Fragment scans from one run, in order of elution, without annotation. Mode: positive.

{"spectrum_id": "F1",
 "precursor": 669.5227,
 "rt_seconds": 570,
 "ms2": [[669.530, 1000], [667.540, 50], [667.475, 38], [228.202, 37], [666.567, 32], [318.245, 30], [233.103, 27], [396.317, 26], [609.422, 26], [233.066, 25], [279.238, 25], [366.146, 25], [353.273, 24], [652.426, 24], [487.337, 23], [442.328, 22], [519.449, 22], [169.104, 22], [324.240, 22], [470.354, 22], [227.185, 21], [652.599, 21], [667.332, 21], [365.120, 21], [560.525, 21], [203.061, 20], [233.165, 20], [653.505, 20]]}

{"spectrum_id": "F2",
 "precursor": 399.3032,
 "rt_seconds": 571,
 "ms2": [[399.308, 1000], [397.371, 72], [163.079, 70], [339.747, 61], [136.088, 58], [337.121, 52], [315.076, 48], [121.098, 46], [165.068, 41], [268.238, 41], [218.192, 36], [299.275, 36], [322.276, 34], [338.295, 33], [397.324, 33], [397.233, 32], [339.191, 30], [310.267, 26]]}

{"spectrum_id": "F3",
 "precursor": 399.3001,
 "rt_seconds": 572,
 "ms2": [[145.103, 1000], [97.070, 710], [395.870, 681], [397.325, 681], [298.230, 623], [382.301, 594], [343.339, 580], [337.103, 348], [317.779, 333]]}

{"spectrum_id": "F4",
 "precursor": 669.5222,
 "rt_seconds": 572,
 "ms2": [[669.526, 1000], [666.590, 65], [667.540, 50], [667.470, 45], [279.186, 40], [442.282, 40], [249.149, 39], [281.137, 38], [356.171, 38], [275.138, 37], [371.178, 36], [275.274, 35], [184.107, 35], [629.393, 34], [365.145, 33], [228.210, 32], [383.319, 31], [662.451, 31], [441.316, 31], [311.299, 30], [630.175, 30], [272.251, 29], [369.110, 29], [353.052, 29], [629.359, 28], [438.302, 27], [647.518, 27], [652.381, 27]]}

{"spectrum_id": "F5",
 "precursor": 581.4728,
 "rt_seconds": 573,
 "ms2": [[581.472, 1000], [411.363, 85], [267.142, 67], [395.371, 63], [337.109, 56], [300.268, 50], [267.166, 48], [579.499, 38], [227.191, 32], [299.255, 31], [263.097, 30], [245.069, 29], [281.236, 28], [95.088, 28], [299.234, 27], [265.268, 27], [263.210, 27], [300.204, 26], [269.136, 25], [579.431, 25], [111.124, 25], [281.253, 24], [561.385, 24], [358.946, 24], [563.505, 24], [341.205, 23], [253.258, 22], [413.366, 22]]}

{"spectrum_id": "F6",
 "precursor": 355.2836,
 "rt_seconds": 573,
 "ms2": [[240.052, 1000], [297.178, 969], [207.810, 938], [168.986, 875], [353.071, 813], [251.242, 797], [267.136, 797], [88.111, 781], [311.189, 688], [235.138, 547], [353.259, 500], [337.245, 328], [261.221, 234]]}

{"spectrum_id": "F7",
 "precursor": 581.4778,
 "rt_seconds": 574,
 "ms2": [[581.476, 1000], [411.370, 170], [395.379, 69], [189.114, 63], [395.346, 57], [267.151, 50], [579.475, 50], [238.107, 49], [337.105, 38], [125.133, 34], [560.511, 32], [97.104, 31], [197.113, 28], [279.228, 27], [281.245, 26], [395.205, 25], [579.397, 25], [568.501, 24], [337.077, 24], [265.144, 23], [327.300, 23], [321.311, 22], [299.249, 22], [511.414, 22], [540.304, 21], [126.052, 20], [277.159, 20], [524.990, 19]]}

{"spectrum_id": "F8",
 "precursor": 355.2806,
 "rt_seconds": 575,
 "ms2": [[355.283, 1000], [338.344, 126], [335.240, 121], [218.089, 101], [353.207, 90], [183.134, 86], [316.212, 74], [222.042, 68], [353.108, 65], [240.060, 56], [353.258, 54], [281.092, 43], [353.295, 43], [260.177, 40], [353.180, 31]]}

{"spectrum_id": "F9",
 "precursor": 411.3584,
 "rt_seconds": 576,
 "ms2": [[411.356, 1000], [275.282, 123], [409.346, 71], [175.118, 57], [85.091, 55], [163.116, 55], [105.072, 45], [147.076, 43], [195.186, 41], [155.078, 40], [175.102, 39], [95.065, 38], [163.149, 37], [239.176, 36], [173.105, 33], [187.143, 32], [189.156, 31], [161.090, 31], [162.074, 31], [162.105, 29], [136.126, 29], [177.116, 29], [189.123, 28], [156.090, 27], [271.189, 27], [215.154, 27], [239.122, 27], [110.101, 26]]}

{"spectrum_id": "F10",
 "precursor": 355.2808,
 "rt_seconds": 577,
 "ms2": [[355.284, 1000], [353.229, 79], [353.263, 65], [222.196, 53], [204.153, 46], [243.118, 31], [335.290, 17]]}

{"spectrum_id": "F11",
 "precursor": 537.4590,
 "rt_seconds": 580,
 "ms2": [[167.051, 1000], [362.803, 878], [363.173, 784], [281.301, 689], [318.782, 676], [357.164, 567], [535.436, 567], [279.235, 554], [268.164, 500], [338.087, 500], [365.133, 433], [309.011, 419], [521.522, 405], [389.790, 162]]}

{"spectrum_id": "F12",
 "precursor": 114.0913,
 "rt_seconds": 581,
 "ms2": [[114.091, 1000], [114.051, 117], [114.066, 106], [114.141, 41]]}

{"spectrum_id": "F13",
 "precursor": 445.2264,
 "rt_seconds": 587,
 "ms2": [[445.227, 1000], [443.334, 386], [443.285, 220], [179.052, 127], [287.110, 120], [337.102, 104], [419.997, 102], [235.242, 93], [279.215, 89], [315.102, 81], [308.158, 75], [403.310, 75], [389.153, 73], [371.167, 54], [259.020, 48], [324.050, 27]]}

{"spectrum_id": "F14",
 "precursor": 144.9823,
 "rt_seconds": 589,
 "ms2": [[144.981, 1000], [121.967, 696], [121.949, 181], [127.090, 86], [131.966, 37]]}

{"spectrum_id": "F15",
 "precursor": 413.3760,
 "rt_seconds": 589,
 "ms2": [[413.371, 1000], [97.065, 167], [395.358, 141], [109.067, 117], [329.331, 104], [411.369, 101], [98.062, 92], [175.143, 88], [356.172, 87], [119.081, 85], [133.064, 82], [189.151, 81], [137.123, 79], [259.250, 77], [343.294, 66], [255.029, 63], [163.045, 60], [109.099, 58], [411.339, 54], [344.027, 51], [395.115, 49], [120.856, 46], [361.711, 43], [123.087, 39], [261.088, 38], [411.203, 33]]}

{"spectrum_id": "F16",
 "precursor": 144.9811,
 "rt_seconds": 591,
 "ms2": [[121.966, 1000], [144.979, 739], [123.964, 160], [103.953, 118], [121.904, 96]]}

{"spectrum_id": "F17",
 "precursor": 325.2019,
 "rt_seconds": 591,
 "ms2": [[325.201, 1000], [175.137, 267], [283.283, 226], [127.021, 222], [267.125, 222], [306.182, 195], [323.153, 95]]}

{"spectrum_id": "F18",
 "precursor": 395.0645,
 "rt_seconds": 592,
 "ms2": [[337.099, 1000], [393.301, 256], [393.053, 218], [90.980, 183], [338.057, 179], [261.259, 163], [133.084, 147], [377.356, 138], [261.105, 109], [245.228, 106], [329.010, 106], [376.224, 103], [393.212, 103], [336.996, 90], [393.358, 87], [338.102, 83], [393.167, 77], [341.097, 61], [342.788, 42]]}

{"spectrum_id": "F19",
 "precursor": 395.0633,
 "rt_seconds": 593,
 "ms2": [[337.104, 1000], [338.099, 128], [393.177, 128], [231.085, 115], [337.037, 112], [173.137, 108], [393.216, 106], [327.230, 88], [349.231, 81], [393.011, 75]]}

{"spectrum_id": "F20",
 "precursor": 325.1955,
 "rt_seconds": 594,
 "ms2": [[325.197, 1000], [252.092, 127], [323.063, 125], [210.111, 123], [305.211, 123], [239.070, 110], [291.159, 100], [280.102, 93], [158.967, 88], [190.886, 76]]}

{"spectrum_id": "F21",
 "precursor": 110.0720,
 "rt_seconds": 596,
 "ms2": [[110.070, 1000], [109.075, 172], [110.028, 148], [109.025, 92]]}

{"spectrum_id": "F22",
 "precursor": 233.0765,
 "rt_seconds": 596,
 "ms2": [[233.074, 1000], [185.897, 149], [90.967, 119], [231.106, 97], [204.101, 94], [171.130, 72], [192.098, 58]]}

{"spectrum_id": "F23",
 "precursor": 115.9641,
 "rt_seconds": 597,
 "ms2": [[115.964, 1000], [92.949, 111]]}

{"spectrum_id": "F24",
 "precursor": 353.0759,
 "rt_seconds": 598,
 "ms2": [[230.141, 1000], [353.077, 523], [329.071, 161], [254.135, 158], [332.774, 158], [332.835, 158], [350.187, 140], [288.077, 134], [231.133, 131], [351.187, 131], [212.077, 128], [267.881, 128], [303.175, 125], [291.116, 115], [188.989, 112], [307.860, 112], [133.088, 103], [149.016, 103], [224.874, 100], [313.031, 100], [91.052, 97], [230.099, 97], [307.972, 88], [307.890, 82], [231.099, 67], [315.090, 64]]}

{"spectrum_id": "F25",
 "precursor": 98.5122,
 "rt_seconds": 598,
 "ms2": [[98.513, 1000], [78.002, 248], [96.509, 216]]}

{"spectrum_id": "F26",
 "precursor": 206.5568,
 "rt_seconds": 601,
 "ms2": [[105.033, 1000], [162.008, 166], [125.987, 133], [143.999, 128], [161.993, 93], [182.986, 90], [165.114, 68], [174.995, 68], [106.032, 65], [179.015, 63], [188.914, 54], [146.969, 52], [84.959, 50], [124.092, 50], [130.977, 50], [183.007, 45], [169.991, 44], [197.014, 43]]}

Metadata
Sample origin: Homo sapiens
Acquired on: maXis
Sample: treatment: decomposition of donor body outdoors; method: reverse phase C18, positive ESI, maXis II; material: skin swab; clinical group: deceased; extract: 80% methanol
Study: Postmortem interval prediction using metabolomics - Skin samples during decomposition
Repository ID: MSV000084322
